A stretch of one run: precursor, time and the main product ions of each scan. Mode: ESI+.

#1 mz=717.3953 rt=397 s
149.123 = 2 | 184.074 = 14 | 185.081 = 1 | 198.024 = 1 | 232.085 = 1 | 281.157 = 2 | 283.161 = 2 | 284.149 = 2 | 286.138 = 1 | 287.145 = 1 | 288.152 = 1 | 303.911 = 1 | 337.274 = 1 | 411.167 = 1 | 419.204 = 1 | 513.240 = 1 | 537.174 = 1 | 553.152 = 2 | 577.483 = 1 | 622.018 = 1 | 715.393 = 1 | 717.396 = 100

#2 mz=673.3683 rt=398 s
111.029 = 1 | 136.081 = 1 | 155.068 = 1 | 171.069 = 2 | 181.094 = 1 | 184.082 = 2 | 199.088 = 1 | 200.104 = 1 | 200.958 = 1 | 216.100 = 1 | 232.076 = 1 | 243.120 = 1 | 255.192 = 1 | 258.111 = 1 | 282.169 = 1 | 283.165 = 1 | 331.135 = 1 | 331.187 = 1 | 343.159 = 1 | 350.240 = 1 | 367.151 = 1 | 369.153 = 1 | 399.213 = 1 | 473.129 = 1 | 487.276 = 1 | 510.128 = 1 | 511.116 = 1 | 547.235 = 1 | 560.255 = 1 | 570.199 = 1 | 587.217 = 1 | 587.264 = 2 | 657.368 = 1 | 670.409 = 1 | 671.241 = 2 | 673.368 = 100

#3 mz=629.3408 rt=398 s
127.029 = 1 | 165.170 = 1 | 171.064 = 1 | 176.052 = 1 | 183.105 = 1 | 184.112 = 1 | 199.102 = 1 | 215.079 = 2 | 226.130 = 1 | 232.061 = 1 | 232.093 = 1 | 243.118 = 1 | 244.116 = 1 | 255.220 = 1 | 271.148 = 1 | 281.168 = 1 | 283.158 = 2 | 284.164 = 1 | 287.161 = 1 | 303.142 = 1 | 324.136 = 1 | 331.177 = 1 | 347.164 = 1 | 454.361 = 1 | 465.098 = 1 | 467.112 = 1 | 501.293 = 1 | 505.227 = 1 | 543.151 = 1 | 543.244 = 3 | 555.281 = 1 | 560.261 = 1 | 560.369 = 1 | 593.369 = 1 | 627.223 = 1 | 629.342 = 100

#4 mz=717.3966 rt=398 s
104.110 = 1 | 139.068 = 1 | 147.111 = 1 | 155.065 = 1 | 157.020 = 1 | 159.003 = 1 | 173.065 = 1 | 184.015 = 1 | 184.073 = 7 | 185.064 = 1 | 188.072 = 1 | 243.132 = 1 | 287.161 = 1 | 291.212 = 1 | 338.217 = 1 | 363.285 = 1 | 366.185 = 1 | 374.320 = 1 | 375.194 = 1 | 375.306 = 2 | 387.299 = 1 | 411.173 = 3 | 412.308 = 1 | 445.318 = 1 | 449.149 = 1 | 449.298 = 1 | 553.169 = 1 | 555.155 = 1 | 715.258 = 1 | 717.393 = 100

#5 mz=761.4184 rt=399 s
99.083 = 1 | 171.065 = 1 | 184.075 = 18 | 185.068 = 1 | 251.141 = 1 | 283.162 = 2 | 286.987 = 3 | 287.117 = 1 | 375.301 = 2 | 376.302 = 2 | 386.310 = 1 | 419.229 = 2 | 455.157 = 2 | 455.195 = 2 | 465.228 = 1 | 520.260 = 2 | 759.301 = 4 | 761.422 = 100

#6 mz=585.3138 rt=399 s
98.960 = 2 | 98.986 = 4 | 104.101 = 1 | 111.044 = 1 | 127.034 = 1 | 137.132 = 1 | 139.074 = 1 | 140.068 = 1 | 142.060 = 1 | 155.013 = 9 | 156.078 = 1 | 171.061 = 2 | 183.099 = 1 | 184.048 = 1 | 199.100 = 2 | 215.086 = 2 | 217.072 = 2 | 232.093 = 1 | 246.095 = 1 | 259.108 = 1 | 271.135 = 1 | 287.142 = 1 | 303.155 = 1 | 317.069 = 1 | 341.210 = 1 | 341.305 = 5 | 342.313 = 2 | 343.313 = 1 | 429.326 = 1 | 455.198 = 1 | 459.172 = 1 | 499.211 = 1 | 527.141 = 1 | 558.013 = 1 | 583.298 = 1 | 585.315 = 100

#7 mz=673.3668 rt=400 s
97.027 = 1 | 111.032 = 1 | 127.049 = 1 | 128.078 = 1 | 152.073 = 1 | 157.015 = 1 | 158.082 = 1 | 171.066 = 1 | 184.071 = 1 | 188.091 = 2 | 227.128 = 1 | 232.079 = 1 | 243.131 = 1 | 263.125 = 1 | 276.071 = 1 | 283.156 = 2 | 287.148 = 1 | 359.187 = 2 | 360.188 = 1 | 361.206 = 1 | 367.147 = 2 | 368.150 = 1 | 369.143 = 1 | 369.316 = 2 | 370.316 = 1 | 375.205 = 1 | 377.200 = 2 | 509.134 = 1 | 511.132 = 1 | 531.200 = 1 | 560.284 = 1 | 588.357 = 1 | 671.186 = 1 | 671.259 = 1 | 671.408 = 1 | 673.367 = 100

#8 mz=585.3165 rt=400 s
95.089 = 1 | 98.985 = 2 | 109.032 = 1 | 110.107 = 1 | 111.043 = 1 | 126.022 = 1 | 127.046 = 1 | 155.011 = 16 | 155.068 = 1 | 156.005 = 1 | 171.061 = 2 | 184.045 = 1 | 185.068 = 1 | 188.062 = 1 | 199.069 = 1 | 199.100 = 3 | 215.090 = 1 | 243.095 = 1 | 267.274 = 1 | 268.279 = 1 | 271.158 = 2 | 279.105 = 1 | 283.161 = 1 | 303.140 = 1 | 317.062 = 2 | 327.203 = 1 | 331.177 = 1 | 341.297 = 4 | 342.304 = 2 | 371.215 = 1 | 421.097 = 1 | 429.330 = 1 | 459.171 = 1 | 499.194 = 1 | 558.020 = 1 | 585.313 = 100

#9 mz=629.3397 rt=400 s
130.022 = 1 | 155.071 = 1 | 160.124 = 1 | 171.060 = 2 | 171.115 = 1 | 172.068 = 1 | 173.128 = 1 | 183.096 = 1 | 187.149 = 1 | 199.090 = 2 | 199.152 = 1 | 200.095 = 1 | 208.109 = 1 | 216.097 = 1 | 226.122 = 1 | 243.117 = 1 | 245.101 = 1 | 246.110 = 1 | 252.027 = 1 | 259.109 = 1 | 283.163 = 1 | 302.208 = 1 | 309.207 = 1 | 323.094 = 1 | 323.119 = 2 | 331.174 = 1 | 342.309 = 1 | 343.307 = 1 | 347.181 = 1 | 376.300 = 1 | 467.102 = 1 | 503.196 = 1 | 544.245 = 1 | 560.249 = 1 | 627.237 = 1 | 629.340 = 100

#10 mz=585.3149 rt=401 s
95.087 = 2 | 98.985 = 3 | 111.041 = 1 | 127.039 = 2 | 133.092 = 1 | 142.061 = 1 | 155.011 = 9 | 155.070 = 1 | 156.010 = 1 | 171.068 = 2 | 184.063 = 1 | 188.066 = 1 | 199.098 = 3 | 201.073 = 1 | 215.083 = 2 | 218.075 = 1 | 227.128 = 1 | 232.097 = 1 | 243.122 = 1 | 246.114 = 1 | 259.118 = 1 | 267.257 = 1 | 271.148 = 1 | 279.101 = 1 | 287.151 = 1 | 303.144 = 1 | 331.172 = 1 | 341.250 = 1 | 341.299 = 3 | 342.297 = 1 | 421.081 = 1 | 423.040 = 1 | 459.178 = 1 | 499.217 = 1 | 549.354 = 1 | 585.316 = 100

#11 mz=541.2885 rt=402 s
104.105 = 3 | 105.122 = 1 | 124.998 = 1 | 127.039 = 2 | 135.007 = 1 | 148.004 = 2 | 149.006 = 1 | 155.038 = 1 | 155.065 = 2 | 171.063 = 4 | 184.075 = 26 | 185.078 = 3 | 200.104 = 1 | 215.090 = 2 | 232.097 = 1 | 243.079 = 1 | 243.125 = 2 | 259.114 = 1 | 261.105 = 1 | 262.108 = 1 | 287.158 = 1 | 355.315 = 2 | 377.064 = 1 | 379.042 = 1 | 413.267 = 1 | 415.143 = 2 | 455.176 = 1 | 457.184 = 1 | 484.244 = 1 | 487.286 = 1 | 505.329 = 1 | 520.375 = 1 | 521.388 = 1 | 538.392 = 2 | 539.283 = 1 | 541.288 = 100

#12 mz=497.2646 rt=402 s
95.088 = 1 | 111.044 = 2 | 126.024 = 1 | 127.038 = 3 | 155.070 = 1 | 171.066 = 2 | 172.060 = 1 | 184.072 = 5 | 188.064 = 2 | 191.036 = 1 | 199.094 = 2 | 208.063 = 1 | 215.090 = 2 | 243.120 = 1 | 246.048 = 1 | 283.167 = 1 | 319.175 = 1 | 333.035 = 1 | 337.262 = 1 | 371.117 = 3 | 373.056 = 1 | 373.111 = 1 | 378.211 = 1 | 411.123 = 1 | 411.152 = 1 | 444.145 = 1 | 495.459 = 1 | 497.264 = 100

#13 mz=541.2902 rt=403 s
104.108 = 4 | 105.116 = 1 | 111.038 = 1 | 127.041 = 1 | 141.040 = 1 | 144.038 = 1 | 148.000 = 1 | 155.067 = 3 | 171.035 = 1 | 171.062 = 4 | 184.022 = 1 | 184.075 = 31 | 185.074 = 4 | 199.098 = 2 | 215.093 = 2 | 232.091 = 2 | 243.123 = 2 | 259.121 = 1 | 262.004 = 1 | 262.097 = 1 | 287.149 = 1 | 327.249 = 1 | 355.317 = 2 | 356.309 = 1 | 376.033 = 1 | 379.005 = 1 | 379.041 = 1 | 395.268 = 1 | 413.267 = 1 | 417.145 = 1 | 484.247 = 2 | 502.240 = 1 | 521.365 = 1 | 538.392 = 1 | 539.391 = 1 | 541.290 = 100

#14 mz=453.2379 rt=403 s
95.086 = 1 | 111.086 = 1 | 114.068 = 1 | 122.086 = 2 | 127.032 = 3 | 138.090 = 1 | 140.049 = 6 | 140.095 = 2 | 164.085 = 2 | 171.062 = 4 | 180.117 = 3 | 181.118 = 2 | 194.980 = 1 | 199.105 = 1 | 208.106 = 1 | 214.096 = 1 | 327.105 = 2 | 329.102 = 1 | 417.257 = 2 | 453.235 = 100

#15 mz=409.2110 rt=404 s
134.994 = 6 | 142.980 = 4 | 147.993 = 6 | 184.078 = 29 | 208.221 = 4 | 264.253 = 5 | 264.278 = 6 | 268.949 = 4 | 329.881 = 4 | 353.201 = 4 | 407.300 = 5 | 409.207 = 100

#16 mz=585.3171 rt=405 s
104.107 = 3 | 114.062 = 1 | 127.040 = 4 | 141.059 = 1 | 142.940 = 2 | 146.923 = 1 | 146.988 = 2 | 154.990 = 2 | 155.016 = 4 | 171.063 = 3 | 199.095 = 2 | 215.054 = 2 | 260.120 = 3 | 279.086 = 2 | 287.143 = 4 | 321.280 = 3 | 341.308 = 1 | 421.090 = 2 | 422.083 = 1 | 483.344 = 3 | 484.352 = 2 | 485.348 = 1 | 523.323 = 1 | 527.308 = 4 | 528.276 = 2 | 528.309 = 2 | 585.319 = 100

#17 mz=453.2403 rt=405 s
111.044 = 2 | 119.073 = 2 | 140.044 = 2 | 144.098 = 2 | 147.114 = 2 | 149.131 = 3 | 152.088 = 2 | 155.065 = 3 | 158.967 = 2 | 162.108 = 3 | 171.061 = 3 | 180.108 = 3 | 194.069 = 2 | 194.089 = 3 | 199.101 = 4 | 208.099 = 3 | 222.066 = 2 | 252.114 = 2 | 279.153 = 2 | 287.155 = 2 | 327.077 = 5 | 332.134 = 2 | 453.236 = 100

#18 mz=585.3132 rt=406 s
97.096 = 2 | 104.097 = 5 | 111.043 = 2 | 134.999 = 4 | 143.041 = 3 | 146.978 = 3 | 155.012 = 11 | 171.068 = 6 | 172.077 = 2 | 174.047 = 2 | 184.069 = 2 | 185.056 = 2 | 199.093 = 7 | 200.104 = 5 | 210.100 = 2 | 216.105 = 2 | 218.064 = 3 | 227.111 = 3 | 233.194 = 3 | 279.103 = 2 | 285.144 = 2 | 301.116 = 4 | 321.276 = 5 | 333.239 = 2 | 339.146 = 4 | 341.311 = 5 | 421.073 = 4 | 441.228 = 3 | 475.989 = 3 | 483.343 = 2 | 484.344 = 2 | 527.256 = 3 | 527.310 = 10 | 528.328 = 4 | 529.343 = 3 | 585.316 = 100

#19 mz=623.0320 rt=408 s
245.939 = 3 | 248.984 = 3 | 250.920 = 3 | 265.009 = 5 | 269.938 = 5 | 283.018 = 6 | 287.951 = 4 | 289.942 = 9 | 290.931 = 5 | 291.942 = 5 | 309.951 = 3 | 311.953 = 4 | 329.960 = 4 | 331.954 = 15 | 333.952 = 5 | 341.306 = 5 | 351.962 = 10 | 353.955 = 4 | 373.966 = 5 | 391.975 = 4 | 393.970 = 24 | 395.959 = 3 | 411.990 = 5 | 413.978 = 20 | 415.968 = 16 | 455.988 = 26 | 457.978 = 6 | 475.996 = 28 | 477.989 = 40 | 478.974 = 4 | 494.003 = 3 | 540.007 = 100 | 541.009 = 13 | 558.014 = 31 | 559.023 = 4 | 623.031 = 82

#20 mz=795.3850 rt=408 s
125.005 = 1 | 126.008 = 1 | 165.095 = 1 | 175.118 = 2 | 184.074 = 28 | 185.076 = 1 | 199.073 = 2 | 271.139 = 2 | 304.122 = 1 | 317.130 = 3 | 337.237 = 1 | 353.139 = 1 | 357.222 = 1 | 361.159 = 2 | 365.190 = 2 | 366.238 = 1 | 376.312 = 2 | 392.203 = 1 | 425.262 = 1 | 437.327 = 2 | 445.258 = 2 | 463.256 = 2 | 688.224 = 1 | 793.347 = 2 | 795.379 = 100

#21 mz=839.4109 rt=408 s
104.109 = 3 | 133.084 = 3 | 134.992 = 3 | 171.122 = 3 | 184.072 = 14 | 220.220 = 2 | 226.954 = 3 | 317.116 = 4 | 337.194 = 3 | 362.291 = 3 | 645.277 = 3 | 652.601 = 3 | 653.598 = 5 | 676.225 = 3 | 835.563 = 4 | 839.407 = 100

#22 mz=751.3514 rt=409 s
127.077 = 1 | 136.049 = 1 | 140.070 = 1 | 150.054 = 1 | 155.074 = 1 | 184.075 = 15 | 199.093 = 1 | 200.088 = 1 | 233.049 = 1 | 317.129 = 3 | 318.118 = 1 | 348.171 = 1 | 361.155 = 1 | 370.151 = 1 | 376.293 = 1 | 376.320 = 2 | 377.330 = 1 | 395.260 = 2 | 396.294 = 1 | 411.184 = 1 | 419.229 = 1 | 420.278 = 1 | 435.219 = 1 | 627.244 = 1 | 703.130 = 1 | 751.357 = 100

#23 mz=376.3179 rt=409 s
105.072 = 3 | 119.085 = 4 | 133.102 = 2 | 135.115 = 2 | 139.074 = 2 | 147.118 = 3 | 148.118 = 2 | 149.110 = 2 | 152.085 = 2 | 171.127 = 4 | 175.149 = 3 | 187.118 = 2 | 213.079 = 2 | 243.212 = 2 | 254.118 = 2 | 287.237 = 2 | 376.315 = 100

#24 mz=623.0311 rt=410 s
125.995 = 4 | 248.984 = 4 | 269.940 = 5 | 283.018 = 4 | 287.950 = 5 | 289.944 = 7 | 290.924 = 5 | 291.935 = 5 | 311.950 = 4 | 329.962 = 5 | 331.950 = 12 | 333.947 = 8 | 341.298 = 4 | 351.958 = 8 | 352.944 = 4 | 353.952 = 6 | 371.970 = 4 | 373.961 = 5 | 393.969 = 16 | 411.983 = 4 | 413.977 = 19 | 415.970 = 15 | 455.988 = 25 | 456.997 = 5 | 457.975 = 4 | 475.989 = 18 | 477.986 = 43 | 478.980 = 4 | 539.888 = 5 | 540.005 = 95 | 541.009 = 17 | 558.017 = 29 | 619.280 = 4 | 620.276 = 20 | 621.275 = 52 | 623.034 = 100

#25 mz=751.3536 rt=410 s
104.104 = 1 | 127.037 = 2 | 171.070 = 2 | 184.076 = 18 | 185.080 = 2 | 199.096 = 1 | 235.213 = 1 | 257.134 = 1 | 317.129 = 2 | 319.071 = 1 | 319.125 = 2 | 347.171 = 1 | 349.212 = 1 | 369.331 = 1 | 371.280 = 1 | 372.293 = 1 | 373.178 = 1 | 375.166 = 1 | 376.207 = 1 | 376.315 = 38 | 377.247 = 1 | 377.319 = 8 | 397.263 = 2 | 399.144 = 1 | 399.183 = 2 | 399.213 = 2 | 400.134 = 1 | 400.322 = 1 | 401.266 = 4 | 435.214 = 1 | 493.821 = 1 | 546.364 = 1 | 749.263 = 1 | 751.356 = 100

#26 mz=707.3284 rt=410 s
133.085 = 1 | 155.068 = 1 | 171.067 = 3 | 173.046 = 1 | 177.115 = 1 | 184.078 = 5 | 197.113 = 1 | 199.098 = 1 | 201.152 = 1 | 202.075 = 1 | 215.091 = 1 | 232.092 = 2 | 259.116 = 1 | 271.153 = 1 | 288.927 = 1 | 303.142 = 1 | 305.118 = 1 | 317.114 = 2 | 317.134 = 2 | 318.138 = 1 | 319.092 = 1 | 319.290 = 1 | 336.316 = 1 | 337.317 = 1 | 347.174 = 1 | 351.172 = 1 | 357.242 = 3 | 370.245 = 1 | 375.181 = 2 | 376.226 = 1 | 376.317 = 19 | 377.320 = 3 | 419.225 = 1 | 623.203 = 1 | 644.025 = 1 | 707.329 = 100

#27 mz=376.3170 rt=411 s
107.086 = 3 | 111.084 = 3 | 119.086 = 5 | 123.121 = 3 | 128.058 = 3 | 133.108 = 6 | 135.122 = 3 | 145.096 = 2 | 147.117 = 4 | 149.099 = 4 | 159.117 = 3 | 161.144 = 3 | 171.116 = 4 | 185.129 = 6 | 189.119 = 2 | 201.171 = 3 | 207.085 = 2 | 211.066 = 3 | 245.194 = 4 | 269.196 = 2 | 269.235 = 5 | 333.127 = 2 | 376.315 = 100

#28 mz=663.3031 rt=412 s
127.033 = 1 | 155.034 = 1 | 155.073 = 2 | 156.055 = 1 | 171.064 = 2 | 172.082 = 1 | 184.077 = 2 | 188.069 = 2 | 199.091 = 2 | 200.112 = 1 | 215.057 = 1 | 216.102 = 1 | 227.114 = 1 | 232.091 = 2 | 243.122 = 1 | 246.077 = 1 | 271.155 = 1 | 287.116 = 1 | 289.108 = 1 | 295.191 = 2 | 311.265 = 1 | 316.119 = 1 | 317.125 = 4 | 318.125 = 1 | 325.205 = 1 | 331.172 = 1 | 347.153 = 2 | 376.284 = 1 | 376.322 = 3 | 441.235 = 1 | 459.241 = 1 | 537.147 = 1 | 577.175 = 1 | 616.535 = 1 | 622.027 = 1 | 663.302 = 100

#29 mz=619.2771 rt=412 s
127.034 = 2 | 155.060 = 2 | 171.066 = 3 | 184.077 = 4 | 199.095 = 3 | 215.090 = 2 | 218.076 = 3 | 247.941 = 2 | 269.937 = 2 | 287.153 = 2 | 287.952 = 3 | 289.942 = 3 | 291.930 = 3 | 309.951 = 2 | 317.125 = 3 | 329.956 = 2 | 331.176 = 3 | 331.946 = 5 | 351.961 = 5 | 352.939 = 3 | 353.950 = 2 | 373.957 = 2 | 393.973 = 11 | 395.971 = 3 | 413.977 = 8 | 415.969 = 11 | 455.991 = 8 | 457.985 = 4 | 475.994 = 11 | 477.989 = 16 | 478.980 = 2 | 519.995 = 2 | 540.007 = 47 | 541.006 = 4 | 558.019 = 18 | 619.276 = 100

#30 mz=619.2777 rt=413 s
127.039 = 3 | 155.071 = 2 | 171.063 = 3 | 184.073 = 7 | 204.972 = 2 | 269.935 = 2 | 271.155 = 2 | 287.142 = 3 | 287.947 = 2 | 289.939 = 4 | 292.929 = 2 | 317.109 = 3 | 329.950 = 3 | 331.165 = 3 | 331.951 = 7 | 333.954 = 3 | 336.955 = 2 | 351.957 = 4 | 352.944 = 3 | 353.952 = 2 | 373.951 = 2 | 391.965 = 2 | 393.968 = 17 | 395.948 = 2 | 413.975 = 7 | 415.970 = 6 | 455.988 = 13 | 457.987 = 4 | 475.994 = 10 | 477.983 = 15 | 478.985 = 4 | 539.879 = 4 | 540.006 = 50 | 541.015 = 5 | 558.012 = 19 | 619.277 = 100

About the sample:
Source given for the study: animalia
MS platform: maXis
Preparation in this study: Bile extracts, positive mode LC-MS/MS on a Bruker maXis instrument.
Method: positive mode LC-MS/MS, maXis
Material: bile
Data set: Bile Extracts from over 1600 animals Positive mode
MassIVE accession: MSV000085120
